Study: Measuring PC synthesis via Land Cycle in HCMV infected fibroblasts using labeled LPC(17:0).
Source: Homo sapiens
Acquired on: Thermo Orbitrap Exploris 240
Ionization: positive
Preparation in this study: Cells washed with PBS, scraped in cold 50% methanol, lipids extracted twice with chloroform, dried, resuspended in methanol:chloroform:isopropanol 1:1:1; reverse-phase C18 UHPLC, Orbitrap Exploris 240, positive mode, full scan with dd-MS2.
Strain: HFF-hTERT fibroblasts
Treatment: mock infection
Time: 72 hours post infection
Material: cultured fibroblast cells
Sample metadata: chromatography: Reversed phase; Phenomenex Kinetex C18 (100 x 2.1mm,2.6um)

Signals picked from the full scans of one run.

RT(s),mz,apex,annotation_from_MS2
718,886.7856,1.0e6,TG 53:4; C56H100O6 [M+NH4]+
720,887.7896,8.7e5,
720,671.5736,7.8e5,
720,666.6184,7.3e5,
721,750.7124,6.9e5,
723,874.7858,7.1e6,TG 52:3; C55H100O6 [M+NH4]+
723,958.8794,4.9e6,
723,879.7412,1.8e6,
723,963.9107,6.2e5,
723,916.8327,5.9e5,
723,841.8015,4.7e5,
723,836.7703,1.3e6,TG 49:1; C52H98O6 [M+NH4]+
723,920.8639,1.0e6,C58H114NO6+
723,879.8172,9.6e5,
725,917.8348,4.8e5,
726,891.8174,6.3e5,
726,975.9107,4.9e5,
728,970.8794,1.3e6,
728,659.5737,5.0e5,
728,900.8013,6.5e6,
728,984.8948,4.8e6,
728,862.7858,4.6e6,
728,947.8833,2.8e6,
728,867.8172,2.5e6,
728,905.7566,1.7e6,
728,951.9108,1.7e6,
728,867.7415,1.1e6,
730,946.8793,3.5e6,
730,985.8984,3.3e6,
730,908.8641,1.3e6,C57H114NO6+
730,948.8870,1.2e6,
730,912.8012,1.0e6,
730,996.8949,6.9e5,
730,905.8344,6.7e5,
730,942.8482,6.1e5,
730,953.9176,4.6e5,
731,824.7701,1.4e6,
735,972.8945,1.6e6,
735,939.9106,5.0e5,
736,934.8795,3.2e6,
736,888.8014,2.1e6,TG 53:3; C56H102O6 [M+NH4]+
736,855.7414,1.1e6,
736,893.8333,9.9e5,
736,855.8168,6.7e5,
736,920.8627,6.5e5,
736,893.7570,5.8e5,
736,850.7858,5.0e6,
737,647.5737,1.3e6,
737,726.7124,5.6e5,
740,965.9263,1.3e6,
740,926.8170,7.5e5,TG 56:5; C59H104O6 [M+NH4]+
740,1010.9107,4.8e5,
741,876.8015,9.1e6,
741,881.7568,2.1e6,
741,881.8326,2.0e6,
741,962.9021,1.6e6,
741,918.8483,7.2e5,
742,673.5893,2.9e6,
742,369.3516,2.8e6,
742,668.6340,2.4e6,
742,1324.1896,4.9e5,
743,960.8950,5.8e6,
743,752.7280,2.6e6,
743,946.8794,1.3e6,
743,963.9062,5.2e5,
743,738.7122,4.8e5,
743,919.8502,7.8e5,
743,922.8801,6.7e5,
743,838.7859,6.7e5,TG 49:0; C52H100O6 [M+NH4]+
747,902.8170,8.6e6,TG 54:3; C57H104O6 [M+NH4]+
747,986.9106,7.4e6,
747,907.7723,2.0e6,
747,914.8168,9.9e5,TG 55:4; C58H104O6 [M+NH4]+
747,944.8637,8.2e5,
747,998.9105,8.1e5,
748,869.8328,1.0e6,
748,869.7572,6.7e5,
748,907.8491,6.0e5,
748,945.8671,5.9e5,
749,864.8015,2.8e6,
749,948.8952,2.6e6,
749,953.9265,9.5e5,
752,895.8486,7.6e5,
752,979.9420,5.8e5,
754,974.9105,1.0e6,
755,890.8172,1.4e6,
756,852.8016,1.7e6,
757,936.8952,1.4e6,
757,928.8328,5.3e5,TG 56:4; C59H106O6 [M+NH4]+
757,857.7571,4.7e5,
760,916.8327,5.7e5,
760,948.8952,4.8e5,
760,883.8483,4.7e5,
761,878.8172,2.9e6,
761,962.9107,2.4e6,
761,883.7726,8.3e5,
766,904.8327,2.3e6,TG 54:2; C57H106O6 [M+NH4]+
766,988.9262,1.8e6,
767,909.7880,6.3e5,
769,866.8173,1.3e6,
